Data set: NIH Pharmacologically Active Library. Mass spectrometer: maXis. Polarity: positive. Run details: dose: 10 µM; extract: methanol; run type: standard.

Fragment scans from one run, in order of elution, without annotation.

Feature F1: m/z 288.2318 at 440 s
174.090:7 202.120:4 217.139:3 230.151:8 231.161:5 232.167:7 245.172:4 256.165:5 257.174:4 258.183:24 259.186:9 263.151:5 272.199:100 273.204:36 274.207:6 288.229:70

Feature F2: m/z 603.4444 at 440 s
56.932:69 108.080:54 184.877:53 195.056:58 246.140:43 265.959:54 307.806:73 348.215:58 381.181:43 384.366:46 400.173:44 412.773:44 439.189:76 517.366:64 560.404:63 564.417:57 578.863:63 583.446:45 600.560:43 601.465:51 601.599:49 603.438:100

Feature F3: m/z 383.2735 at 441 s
111.095:91 128.057:80 149.109:61 152.917:100 157.113:73 158.017:70 171.116:86 181.987:79 186.121:82 186.887:62 198.115:89 209.105:73 215.068:64 238.119:86 253.875:96 255.155:62 259.860:93 269.104:86 281.061:64 288.176:62 341.238:82 383.279:75

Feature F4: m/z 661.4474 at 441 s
117.088:16 159.970:16 166.089:20 197.074:19 250.122:19 250.178:20 269.862:16 284.814:19 310.799:17 318.893:19 360.221:22 426.929:17 471.039:20 496.270:27 505.314:17 535.419:20 551.327:30 613.378:19 619.491:25 637.198:17 659.379:22 661.451:100

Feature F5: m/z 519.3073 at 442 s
78.071:15 107.095:14 142.077:14 156.019:14 167.990:14 201.127:13 243.133:32 244.143:13 248.137:14 301.197:13 323.159:12 328.195:13 415.042:13 430.143:14 444.235:17 459.418:13 463.245:13 472.466:14 516.363:12 516.401:17 517.390:15 519.307:100

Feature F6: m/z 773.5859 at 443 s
192.789:8 219.074:9 219.125:7 219.173:100 220.173:25 249.129:10 278.185:9 301.210:11 303.177:8 306.195:8 453.281:8 492.476:8 496.289:16 497.301:10 497.333:11 509.343:10 518.264:10 566.414:7 715.509:8 771.469:14 771.571:30 773.585:82

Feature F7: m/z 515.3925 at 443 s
95.086:16 109.101:11 119.084:13 123.118:11 137.139:13 157.123:13 189.085:11 193.093:11 214.053:10 236.173:15 243.124:12 257.247:22 258.241:10 268.110:10 278.139:11 283.137:11 313.197:10 343.334:10 472.337:14 512.567:11 513.408:18 515.389:100

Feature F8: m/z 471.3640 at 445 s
105.074:12 136.922:14 146.098:12 157.095:11 170.030:10 171.082:10 174.030:11 175.152:10 176.812:10 214.152:13 218.152:10 229.199:11 237.164:13 250.062:93 306.123:85 307.125:12 362.187:100 368.828:10 418.244:32 438.977:10 468.443:16 471.359:77

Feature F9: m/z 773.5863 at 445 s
173.100:26 194.987:28 219.170:95 250.179:28 302.158:26 303.165:25 333.277:29 339.138:28 352.103:31 403.285:33 461.293:26 483.187:34 495.364:25 496.286:77 497.298:36 501.278:29 749.429:25 753.488:31 769.852:32 771.475:59 771.556:25 773.581:100

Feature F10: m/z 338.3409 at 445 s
121.084:46 135.125:44 139.990:35 149.099:63 151.111:52 159.112:45 161.105:44 167.014:47 175.123:100 187.035:50 188.120:49 191.184:44 192.099:49 198.020:37 198.127:40 206.866:40 212.141:47 234.228:33 256.206:35 272.143:43 280.204:41 300.154:53

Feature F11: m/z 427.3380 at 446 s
109.101:9 127.985:10 133.097:10 141.109:9 152.155:9 154.957:9 158.102:15 158.964:11 184.885:12 187.182:12 198.123:10 206.998:11 231.089:10 232.762:12 256.072:11 311.294:13 361.340:11 380.862:11 408.297:11 414.283:13 425.290:10 427.338:100

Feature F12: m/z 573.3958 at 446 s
122.096:33 124.999:30 128.052:23 161.132:28 180.987:27 184.892:29 188.114:25 208.002:31 242.110:22 311.283:27 318.243:24 338.237:25 345.235:22 346.783:32 350.306:26 366.824:26 375.316:22 425.044:22 480.347:26 500.169:28 533.377:23 573.395:100
